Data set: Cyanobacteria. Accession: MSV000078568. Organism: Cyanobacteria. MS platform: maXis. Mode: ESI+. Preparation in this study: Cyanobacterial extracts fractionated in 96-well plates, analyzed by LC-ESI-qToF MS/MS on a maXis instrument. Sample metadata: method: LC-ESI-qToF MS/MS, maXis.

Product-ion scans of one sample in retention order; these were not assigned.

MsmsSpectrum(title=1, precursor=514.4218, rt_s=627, peak_mz=[514.417, 318.792, 362.923, 511.553, 501.830, 320.806, 511.336, 337.810, 262.894, 310.899, 408.859, 482.292, 158.959, 381.316, 129.049, 227.953, 438.857, 510.540, 252.874, 471.416, 510.909, 360.848, 401.013, 512.304, 205.005, 226.949, 308.895], ab=[999, 265, 219, 190, 159, 147, 144, 140, 137, 131, 131, 131, 128, 125, 122, 122, 122, 122, 119, 119, 119, 112, 112, 112, 109, 103, 103])

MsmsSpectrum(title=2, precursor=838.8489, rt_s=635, peak_mz=[226.950, 430.913, 702.868, 566.886, 362.923, 158.962, 101.059, 634.873, 498.900, 494.567, 437.209, 242.997, 294.933, 771.746, 541.076, 402.802, 770.863, 200.948, 567.885, 495.564, 631.681, 227.951, 689.368, 704.854, 496.564], ab=[999, 327, 252, 221, 167, 152, 146, 146, 129, 123, 90, 85, 81, 81, 79, 77, 77, 75, 75, 73, 73, 69, 67, 67, 61])

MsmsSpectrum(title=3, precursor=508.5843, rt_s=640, peak_mz=[508.581, 256.265, 506.576, 226.956, 442.863, 95.090, 284.301, 505.514, 184.891, 453.794, 492.539, 368.394, 302.175, 476.801, 283.271, 306.891, 388.413, 401.920, 442.893, 242.288, 504.807, 506.378, 322.793, 411.901, 146.092, 170.191, 270.318, 256.295], ab=[999, 62, 57, 52, 47, 42, 36, 36, 33, 33, 33, 32, 31, 30, 30, 30, 30, 30, 30, 29, 29, 29, 28, 28, 27, 27, 27, 27])

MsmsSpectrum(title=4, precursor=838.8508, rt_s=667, peak_mz=[226.949, 566.888, 702.861, 430.911, 362.924, 158.960, 634.872, 635.858, 230.068, 635.893, 670.444, 473.844, 635.777, 340.375, 454.977, 498.901, 289.027, 722.724, 747.857, 286.977, 435.217, 469.927, 770.848, 773.531, 218.927, 363.927, 367.900, 394.693], ab=[999, 395, 340, 277, 262, 203, 153, 109, 102, 95, 95, 93, 92, 86, 86, 86, 83, 79, 79, 77, 77, 77, 77, 74, 72, 72, 72, 70])

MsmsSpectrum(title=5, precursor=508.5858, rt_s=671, peak_mz=[508.582, 256.298, 256.259, 374.200, 226.952, 441.296, 506.566, 501.975, 430.948, 362.933, 131.161, 268.296, 471.107, 316.778, 180.209, 302.185, 386.834, 487.816, 505.432, 298.347, 465.125, 257.300, 372.166, 197.191, 273.821, 285.297, 441.168, 471.796], ab=[999, 28, 23, 21, 20, 18, 17, 17, 17, 16, 15, 15, 15, 14, 14, 13, 13, 13, 13, 13, 13, 12, 12, 12, 12, 12, 12, 12])

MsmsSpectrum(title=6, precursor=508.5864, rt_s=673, peak_mz=[508.581, 256.298, 506.571, 271.315, 226.949, 466.973, 163.112, 306.887, 270.311, 440.157, 471.807, 506.771, 381.298, 442.294, 505.821, 414.777, 456.422, 492.530, 505.302, 465.134, 257.303, 325.243, 258.268, 437.201, 490.558, 439.146, 465.383, 446.901], ab=[999, 42, 38, 28, 26, 20, 20, 20, 19, 18, 18, 18, 17, 17, 17, 16, 16, 16, 16, 16, 16, 16, 15, 15, 15, 15, 15, 14])

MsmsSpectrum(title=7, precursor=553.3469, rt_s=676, peak_mz=[497.278, 498.280, 550.586, 441.213, 499.294, 226.953, 551.583, 508.545, 538.303, 441.285, 442.209, 550.620, 551.617, 486.971, 158.959, 347.110, 406.745, 534.571, 257.271, 488.835, 500.557, 336.922, 362.939, 534.617, 216.915, 270.310, 411.976, 497.152], ab=[999, 320, 103, 101, 65, 55, 44, 36, 35, 34, 32, 30, 29, 28, 27, 27, 26, 26, 25, 25, 25, 24, 24, 24, 23, 23, 23, 23])

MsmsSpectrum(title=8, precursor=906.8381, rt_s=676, peak_mz=[226.950, 430.906, 158.963, 634.875, 903.569, 770.851, 575.257, 362.921, 838.827, 662.313, 498.894, 566.889, 661.308, 904.572, 227.954, 702.866, 663.306, 635.877, 771.849, 294.941, 503.268, 519.235, 886.547, 500.686, 557.217, 732.760, 904.640, 329.149], ab=[999, 249, 248, 231, 202, 200, 156, 152, 150, 147, 142, 140, 129, 127, 121, 106, 99, 96, 95, 91, 91, 86, 83, 78, 78, 77, 73, 68])

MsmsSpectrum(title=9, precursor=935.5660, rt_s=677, peak_mz=[935.558, 226.953, 534.260, 579.265, 504.250, 503.239, 638.273, 580.258, 551.221, 534.224, 831.534, 158.961, 362.926, 448.232, 625.256, 634.872, 832.531, 493.216, 465.224, 566.876, 832.569, 888.496, 918.537, 521.254, 447.220, 859.532, 242.922, 506.258], ab=[999, 477, 354, 348, 225, 217, 201, 175, 153, 151, 144, 131, 128, 126, 126, 118, 116, 114, 112, 112, 111, 104, 96, 91, 89, 89, 87, 86])

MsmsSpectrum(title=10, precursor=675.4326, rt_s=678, peak_mz=[675.425, 226.949, 158.957, 438.495, 198.871, 257.111, 286.953, 266.973, 408.413, 430.916, 495.573, 540.894, 200.959, 495.252, 176.974, 379.915, 147.119, 541.825, 362.920, 604.329, 655.440, 644.909, 673.495, 672.487], ab=[999, 203, 137, 106, 95, 89, 85, 80, 80, 80, 80, 78, 76, 76, 74, 74, 72, 72, 68, 68, 68, 66, 57, 47])

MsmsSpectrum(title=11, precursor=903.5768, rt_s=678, peak_mz=[226.949, 575.278, 903.566, 362.924, 661.300, 566.887, 430.910, 634.880, 158.959, 532.273, 702.858, 363.927, 515.247, 770.850, 662.304, 199.124, 368.343, 431.903, 498.895, 473.231, 838.849, 625.282, 463.207, 581.325, 503.232, 540.270, 547.265, 624.253], ab=[999, 263, 248, 234, 194, 163, 160, 154, 125, 110, 105, 99, 97, 94, 91, 88, 87, 82, 82, 81, 79, 78, 72, 72, 70, 70, 66, 66])

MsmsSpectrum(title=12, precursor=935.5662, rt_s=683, peak_mz=[579.258, 503.242, 534.256, 504.252, 580.260, 638.271, 465.228, 551.234, 552.236, 226.949, 535.266, 448.231, 476.259, 565.240, 581.261, 667.274, 493.221, 535.228, 918.542, 493.259, 639.274, 578.255, 625.261, 608.264, 566.891, 831.537, 537.232, 507.274], ab=[999, 749, 706, 394, 354, 287, 283, 261, 246, 226, 212, 200, 184, 174, 171, 166, 162, 155, 152, 151, 149, 146, 137, 129, 127, 125, 124, 122])

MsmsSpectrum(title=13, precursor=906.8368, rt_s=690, peak_mz=[226.950, 770.851, 634.873, 362.927, 498.900, 702.862, 903.561, 566.895, 294.939, 494.564, 158.965, 430.912, 904.573, 631.261, 703.866, 771.845, 838.850, 352.896, 814.775, 363.924, 431.922, 295.006, 540.205, 823.748, 402.375, 705.872, 482.361, 499.912], ab=[999, 349, 331, 297, 206, 205, 197, 182, 133, 128, 125, 125, 122, 102, 99, 99, 96, 86, 83, 81, 81, 76, 76, 75, 73, 73, 71, 71])

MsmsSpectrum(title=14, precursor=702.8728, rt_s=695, peak_mz=[430.912, 226.948, 362.926, 498.896, 158.961, 566.882, 431.910, 494.561, 634.863, 294.938, 432.911, 698.970, 702.868, 329.856, 200.138, 308.803, 364.921, 688.804, 699.944, 430.689, 635.888, 117.087, 421.919, 228.955, 430.065, 381.296, 414.824, 500.903], ab=[999, 750, 299, 291, 286, 153, 125, 92, 87, 85, 85, 71, 66, 56, 54, 54, 53, 53, 51, 49, 49, 47, 47, 45, 45, 42, 41, 40])

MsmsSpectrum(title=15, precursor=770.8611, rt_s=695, peak_mz=[226.950, 498.893, 566.886, 430.915, 158.960, 634.871, 362.923, 227.956, 431.912, 499.895, 500.898, 273.174, 567.889, 173.055, 767.082, 298.919, 494.563, 586.778, 633.424, 601.228, 363.347, 457.232, 768.808, 301.170, 259.118, 437.136, 660.809, 768.502], ab=[999, 302, 247, 236, 216, 202, 196, 101, 84, 81, 63, 62, 62, 61, 55, 53, 52, 52, 52, 50, 47, 47, 46, 45, 44, 44, 44, 42])

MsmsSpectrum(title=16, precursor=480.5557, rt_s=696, peak_mz=[441.293, 478.532, 270.317, 477.263, 242.286, 401.223, 256.298, 283.175, 478.398, 410.344], ab=[999, 852, 835, 819, 802, 639, 606, 606, 606, 590])

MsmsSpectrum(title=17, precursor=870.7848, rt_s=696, peak_mz=[226.950, 362.927, 430.910, 566.887, 498.892, 634.865, 702.860, 182.190, 494.564, 770.850, 214.852, 568.879, 868.780, 567.890, 438.498, 558.851, 121.987, 159.964, 216.923, 866.109, 421.821, 409.128, 431.900, 569.421, 590.588, 807.986, 218.185, 256.960], ab=[999, 352, 292, 234, 165, 150, 129, 99, 99, 99, 93, 93, 93, 90, 88, 88, 86, 86, 86, 86, 84, 80, 80, 80, 80, 80, 78, 78])

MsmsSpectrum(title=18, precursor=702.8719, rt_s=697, peak_mz=[226.948, 430.914, 362.923, 158.963, 566.887, 227.951, 498.903, 294.937, 494.570, 567.904, 500.901, 219.817, 699.503, 634.934, 351.073, 227.056, 286.306, 205.085, 201.939, 356.002, 570.520, 160.968, 401.292, 524.804, 570.382, 634.875, 664.940, 699.740], ab=[999, 787, 412, 390, 248, 171, 170, 163, 153, 116, 103, 101, 91, 86, 81, 80, 80, 73, 72, 70, 70, 67, 67, 67, 67, 65, 65, 65])

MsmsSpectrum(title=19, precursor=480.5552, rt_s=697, peak_mz=[480.549, 441.277, 270.325, 476.546, 256.293, 242.283, 346.968, 256.256, 224.034, 227.053, 384.135, 360.742, 270.287, 416.029, 477.311, 381.288], ab=[999, 77, 58, 57, 52, 48, 47, 45, 44, 43, 41, 40, 38, 38, 38, 31])

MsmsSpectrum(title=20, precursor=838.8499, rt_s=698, peak_mz=[226.950, 430.912, 566.886, 702.862, 362.922, 634.876, 158.963, 703.868, 770.848, 498.903, 838.839, 702.947, 319.226, 818.907, 243.947, 263.124, 302.178, 227.956, 431.919, 567.900, 585.461, 148.932, 500.905, 295.014, 568.926, 772.815, 305.171, 366.910], ab=[999, 326, 274, 260, 199, 158, 111, 95, 95, 92, 86, 82, 79, 79, 74, 66, 66, 65, 65, 65, 65, 63, 63, 61, 61, 61, 60, 60])

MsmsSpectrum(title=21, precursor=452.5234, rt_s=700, peak_mz=[452.517, 382.278, 242.284, 383.310, 450.413, 450.742, 411.731, 322.342, 381.299, 188.980, 182.893, 229.263, 261.033, 158.963, 318.885], ab=[999, 73, 67, 66, 58, 58, 55, 54, 53, 50, 48, 46, 46, 43, 43])

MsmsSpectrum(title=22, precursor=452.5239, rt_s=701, peak_mz=[449.289, 398.368, 156.077, 329.955, 187.029, 450.469, 227.948, 413.279, 449.429, 360.327, 362.923, 382.301, 320.864, 146.116], ab=[999, 982, 839, 749, 714, 714, 696, 678, 678, 660, 660, 660, 642, 625])

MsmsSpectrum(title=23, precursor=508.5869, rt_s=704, peak_mz=[486.989, 170.202, 302.316, 506.811, 506.789, 336.419, 505.761, 309.173, 227.058, 505.048, 506.043, 319.960, 336.956, 441.514], ab=[999, 870, 870, 789, 757, 725, 725, 693, 677, 660, 644, 628, 612, 580])

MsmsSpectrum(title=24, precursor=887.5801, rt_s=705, peak_mz=[609.563, 591.547, 550.525, 610.564, 549.516, 431.125, 608.554, 531.487, 159.038, 548.502, 592.554, 227.060, 611.563, 577.518, 567.167, 363.099, 522.502, 578.522, 654.590, 243.040, 839.249, 499.138, 532.497, 496.460, 811.202, 561.529, 391.064, 486.446], ab=[999, 566, 364, 354, 318, 278, 258, 249, 243, 236, 219, 201, 174, 135, 121, 108, 89, 89, 89, 88, 88, 86, 86, 84, 81, 79, 78, 78])

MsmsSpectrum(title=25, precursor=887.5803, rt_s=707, peak_mz=[609.564, 591.547, 608.563, 227.060, 610.573, 549.514, 592.549, 559.504, 550.516, 548.505, 363.096, 531.503, 611.579, 494.810, 159.036, 551.529, 594.562, 432.138, 593.554, 515.495, 521.497, 607.546, 885.978, 457.059, 536.486, 489.038, 752.117, 458.072], ab=[999, 646, 511, 508, 434, 308, 297, 211, 209, 197, 187, 173, 159, 137, 122, 119, 106, 105, 101, 98, 97, 97, 94, 91, 86, 83, 83, 80])

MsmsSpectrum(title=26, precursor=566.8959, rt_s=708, peak_mz=[227.059, 431.120, 363.100, 159.040, 295.079, 433.137, 499.148, 228.063, 364.103, 566.895, 520.824, 299.009, 462.484, 432.127, 564.878, 563.620, 267.232, 478.762, 437.682, 321.004, 293.107, 91.014, 524.589, 550.806, 403.371, 366.113, 437.399, 563.883], ab=[999, 871, 816, 346, 314, 153, 132, 131, 107, 101, 99, 87, 83, 78, 77, 71, 68, 66, 63, 62, 60, 59, 59, 59, 57, 56, 56, 56])

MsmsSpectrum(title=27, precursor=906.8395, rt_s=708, peak_mz=[227.059, 363.100, 631.557, 903.996, 567.159, 771.219, 904.994, 635.177, 159.037, 499.135, 636.188, 703.202, 839.242, 607.571, 599.507, 572.524, 582.495, 488.485, 494.801, 606.574, 555.510, 431.112, 632.568, 520.493, 163.010, 593.544, 732.353, 539.494], ab=[999, 394, 334, 286, 234, 196, 188, 178, 173, 162, 147, 136, 132, 131, 128, 116, 114, 113, 110, 110, 106, 101, 95, 93, 85, 82, 82, 78])

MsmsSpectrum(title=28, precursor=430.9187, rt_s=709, peak_mz=[227.059, 159.040, 228.064, 363.098, 229.064, 321.011, 143.131, 91.022, 428.924, 228.888, 279.322, 146.189, 387.097, 102.139, 428.505, 295.079, 301.049], ab=[999, 154, 106, 36, 34, 26, 22, 21, 20, 19, 19, 16, 16, 15, 15, 14, 11])

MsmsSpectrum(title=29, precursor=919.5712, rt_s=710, peak_mz=[563.537, 477.485, 518.482, 535.516, 535.501, 536.498, 578.565, 519.528, 227.057, 491.484, 564.539, 901.977, 902.987, 506.507, 604.552, 449.444, 605.562, 903.992, 622.578, 623.573, 503.491, 492.473, 363.095, 549.507, 609.570, 504.496, 580.563, 507.507], ab=[999, 802, 707, 697, 683, 672, 654, 510, 486, 458, 458, 458, 440, 419, 419, 383, 383, 380, 376, 369, 366, 362, 345, 345, 327, 324, 324, 320])

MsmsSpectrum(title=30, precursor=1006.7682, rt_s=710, peak_mz=[227.059, 499.136, 431.116, 159.038, 363.099, 567.161, 295.092, 839.234, 635.181, 964.993, 494.804, 703.201, 1005.134, 771.223, 335.343, 566.609, 354.010, 467.783, 567.614, 802.272, 840.234, 936.147, 457.058, 468.696, 897.271, 405.120, 421.082, 466.754], ab=[999, 222, 202, 163, 163, 150, 126, 122, 118, 118, 115, 115, 115, 109, 96, 96, 94, 94, 94, 94, 94, 94, 89, 89, 89, 87, 87, 87])

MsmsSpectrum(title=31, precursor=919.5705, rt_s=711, peak_mz=[622.578, 578.564, 563.537, 518.487, 491.481, 477.491, 506.509, 227.060, 535.521, 579.567, 519.531, 651.602, 536.499, 549.510, 564.535, 503.481, 623.581, 431.116, 507.507, 591.542, 478.493, 448.442, 243.051, 902.993, 609.560, 901.969, 562.530, 495.812], ab=[999, 992, 917, 801, 787, 619, 581, 561, 547, 500, 486, 459, 455, 455, 417, 397, 387, 383, 373, 363, 359, 356, 322, 322, 308, 308, 298, 287])

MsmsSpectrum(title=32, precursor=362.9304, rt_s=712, peak_mz=[227.059, 159.040, 91.019, 93.029, 163.086, 170.046, 228.066, 266.117, 161.046, 340.106, 229.061, 361.418, 360.411, 361.315], ab=[999, 690, 95, 76, 68, 63, 61, 61, 54, 52, 51, 51, 47, 37])

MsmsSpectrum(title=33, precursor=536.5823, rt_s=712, peak_mz=[222.773, 232.043, 534.826, 469.196, 534.677, 534.502, 493.187, 355.014, 277.270, 159.049, 453.991, 227.056, 229.066, 299.057, 269.071, 497.294, 318.935, 441.508, 533.648, 431.126, 533.793], ab=[999, 912, 912, 876, 876, 859, 824, 772, 736, 719, 701, 684, 631, 631, 613, 613, 596, 596, 579, 561, 491])

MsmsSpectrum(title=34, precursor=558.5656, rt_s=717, peak_mz=[159.043, 176.049, 212.242, 277.065, 353.261, 363.107, 537.771, 227.053, 555.255, 217.020, 353.070, 513.605, 224.990, 538.039, 323.120, 556.740], ab=[999, 571, 549, 516, 483, 472, 450, 428, 428, 417, 417, 417, 395, 395, 384, 373])

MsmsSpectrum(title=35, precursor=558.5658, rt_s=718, peak_mz=[227.057, 381.272, 275.262, 556.829, 523.486, 228.064, 521.839, 159.039, 313.259, 122.117, 363.097, 421.087], ab=[999, 505, 445, 435, 415, 406, 406, 396, 366, 346, 346, 267])

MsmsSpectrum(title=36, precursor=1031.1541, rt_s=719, peak_mz=[494.803, 227.063, 495.806, 363.103, 431.124, 497.810, 960.142, 295.075, 557.106, 597.695, 499.156, 943.773, 285.005, 228.088, 551.650, 704.776, 745.222, 902.199, 903.216, 417.154, 897.166, 747.866, 916.228, 1000.444, 425.264, 437.366, 560.480, 644.609], ab=[999, 348, 290, 257, 148, 120, 116, 89, 87, 87, 85, 85, 83, 81, 81, 81, 79, 79, 79, 75, 75, 73, 73, 73, 71, 71, 71, 71])

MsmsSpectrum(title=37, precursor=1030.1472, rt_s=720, peak_mz=[494.805, 495.810, 227.061, 431.127, 353.058, 975.267, 295.071, 965.784, 421.100, 648.062, 761.196, 883.108, 706.083, 494.874, 159.039, 943.254, 220.181, 405.130, 495.893, 727.832, 963.663, 1026.340, 337.100, 583.150, 457.064, 566.189, 363.104, 511.158], ab=[999, 385, 139, 124, 100, 95, 87, 85, 83, 82, 80, 80, 77, 70, 69, 69, 67, 67, 67, 65, 65, 65, 64, 64, 62, 62, 60, 60])

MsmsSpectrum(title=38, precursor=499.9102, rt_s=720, peak_mz=[227.061, 496.813, 497.817, 363.102, 159.041, 431.117, 497.553, 497.073, 364.098, 295.112, 496.559, 497.655, 228.063, 184.976, 259.149, 321.014, 252.984, 461.690, 495.806, 226.860, 391.159, 365.105, 304.693, 367.075, 295.079], ab=[999, 448, 322, 263, 229, 99, 66, 58, 56, 53, 50, 50, 49, 45, 45, 45, 44, 44, 44, 43, 42, 41, 40, 40, 37])

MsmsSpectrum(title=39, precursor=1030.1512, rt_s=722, peak_mz=[494.803, 495.807, 227.061, 432.127, 940.264, 882.714, 425.395, 847.750, 243.036, 1028.385, 965.174, 496.807, 962.291, 473.141, 661.642, 448.114, 829.205, 364.108, 761.196, 788.231, 949.136, 480.785, 593.103, 386.068, 865.908, 578.149, 725.130, 902.216], ab=[999, 678, 294, 227, 129, 123, 120, 120, 116, 114, 105, 100, 100, 94, 94, 91, 91, 89, 89, 89, 85, 82, 82, 80, 80, 78, 78, 78])

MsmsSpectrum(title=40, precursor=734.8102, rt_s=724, peak_mz=[226.951, 362.927, 430.915, 158.964, 498.896, 294.946, 566.879, 732.835, 495.570, 703.877, 634.872, 180.142, 731.813, 260.040, 200.875, 381.290, 463.894, 603.513, 228.267, 216.921, 380.991, 623.503, 732.605, 226.994, 668.088, 431.965, 494.577], ab=[999, 356, 335, 306, 254, 195, 156, 156, 140, 134, 129, 104, 104, 102, 100, 100, 97, 95, 93, 91, 91, 88, 84, 82, 82, 79, 59])

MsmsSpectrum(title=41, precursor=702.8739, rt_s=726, peak_mz=[430.912, 226.950, 362.924, 158.963, 566.886, 498.896, 228.954, 227.948, 363.926, 294.940, 494.577, 90.975, 699.747, 634.871, 374.229, 472.899, 420.886, 566.955, 567.883, 569.379, 700.526, 361.332, 179.111, 395.246, 431.923, 700.382, 336.928, 355.889], ab=[999, 977, 412, 344, 256, 183, 100, 76, 76, 73, 64, 63, 61, 60, 54, 54, 53, 52, 52, 51, 51, 50, 49, 49, 49, 49, 47, 47])

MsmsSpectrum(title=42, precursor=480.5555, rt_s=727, peak_mz=[478.233, 256.304, 341.054, 371.159, 162.944, 343.215, 143.999, 226.946, 441.302, 106.949, 477.385, 168.909, 261.064, 276.934, 298.338, 478.534], ab=[999, 914, 892, 892, 872, 872, 850, 850, 850, 829, 829, 787, 765, 744, 744, 574])

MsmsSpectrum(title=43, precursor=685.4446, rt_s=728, peak_mz=[227.005, 431.015, 242.985, 683.741, 683.599, 363.018, 228.006, 598.918, 159.010, 449.414, 635.023, 492.670, 267.269, 415.303, 391.930, 677.356, 164.124, 357.973, 430.485, 435.198, 497.387, 522.700, 293.040, 448.997, 683.843], ab=[999, 849, 771, 669, 496, 472, 362, 362, 354, 338, 330, 323, 315, 307, 299, 291, 283, 283, 283, 283, 283, 283, 275, 275, 212])

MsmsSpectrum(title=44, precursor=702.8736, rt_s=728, peak_mz=[431.016, 227.004, 159.000, 363.011, 499.021, 432.016, 635.029, 433.030, 466.650, 295.010, 439.298, 365.020, 430.964, 174.215, 567.029, 91.000, 476.536, 559.628, 652.050, 157.021, 430.043, 347.268, 568.023, 364.027, 700.619, 402.379, 551.493, 160.006], ab=[999, 751, 320, 231, 158, 156, 91, 86, 82, 81, 81, 80, 77, 76, 76, 67, 55, 55, 55, 54, 54, 53, 53, 52, 49, 48, 48, 47])

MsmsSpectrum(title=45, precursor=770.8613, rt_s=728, peak_mz=[227.005, 499.023, 567.022, 363.014, 635.027, 159.000, 295.008, 431.018, 352.193, 566.212, 636.042, 703.027, 159.036, 499.084, 439.373, 637.117, 448.019, 275.225, 462.942, 235.196, 311.118, 364.009, 465.357, 494.696, 767.523, 768.616, 146.946, 413.358], ab=[999, 480, 254, 249, 242, 230, 188, 163, 83, 79, 76, 76, 74, 71, 67, 67, 66, 64, 64, 63, 63, 60, 60, 60, 60, 58, 57, 57])

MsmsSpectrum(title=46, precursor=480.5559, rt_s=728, peak_mz=[442.407, 237.170, 256.315, 291.305, 409.421, 441.399, 478.437, 320.945], ab=[999, 866, 866, 866, 821, 799, 799, 777])

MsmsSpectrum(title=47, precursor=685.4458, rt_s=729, peak_mz=[683.753, 227.005], ab=[999, 515])

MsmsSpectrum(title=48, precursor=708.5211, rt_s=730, peak_mz=[495.386, 551.460, 663.616, 664.620, 439.308, 552.471, 496.389, 607.535, 665.631, 608.548, 383.237, 440.308, 705.656, 437.257, 553.457, 159.004, 497.389, 363.005, 674.144, 142.971, 368.961, 496.776, 706.321, 460.087, 498.406, 677.995, 244.004, 565.144], ab=[999, 694, 583, 380, 317, 292, 246, 222, 183, 169, 137, 120, 92, 87, 87, 84, 81, 77, 75, 61, 61, 61, 61, 60, 59, 57, 56, 56])

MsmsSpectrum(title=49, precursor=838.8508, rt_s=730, peak_mz=[227.005, 703.032, 363.016, 567.031, 159.003, 431.017, 635.032, 685.597, 771.035, 175.167, 228.008, 173.119, 705.035, 622.690, 704.031, 567.963, 432.020, 607.059, 306.966, 327.321, 315.248, 437.290, 499.026, 679.971, 837.236, 135.127, 497.038, 176.168], ab=[999, 457, 424, 276, 261, 250, 236, 117, 117, 116, 116, 105, 83, 73, 73, 71, 60, 60, 58, 58, 56, 56, 56, 56, 56, 54, 54, 52])

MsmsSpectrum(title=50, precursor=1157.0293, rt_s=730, peak_mz=[494.687, 495.689, 496.694, 363.013, 227.007, 499.029, 431.030, 1107.498, 497.694, 449.361, 330.741, 894.574, 320.942, 541.027, 244.990, 1005.033, 271.041, 907.540, 448.016, 1023.092, 801.512, 1122.200, 498.846, 800.504, 915.533, 1134.128, 543.061, 903.970], ab=[999, 457, 135, 58, 54, 31, 29, 26, 25, 24, 21, 20, 19, 19, 18, 18, 18, 18, 17, 17, 16, 16, 16, 16, 16, 16, 16, 16])

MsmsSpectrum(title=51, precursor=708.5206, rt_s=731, peak_mz=[708.512, 663.453, 495.266, 664.455, 551.326, 496.270, 607.392, 439.204, 665.460, 552.332, 226.955, 440.209, 608.392, 497.277, 327.078, 362.928, 383.142, 705.470, 498.286, 307.112, 494.568, 665.553, 706.474, 277.734, 669.467, 507.125, 570.993, 554.353], ab=[999, 838, 580, 473, 461, 227, 165, 145, 128, 101, 99, 73, 62, 50, 41, 40, 39, 35, 34, 31, 30, 29, 27, 27, 25, 25, 25, 24])
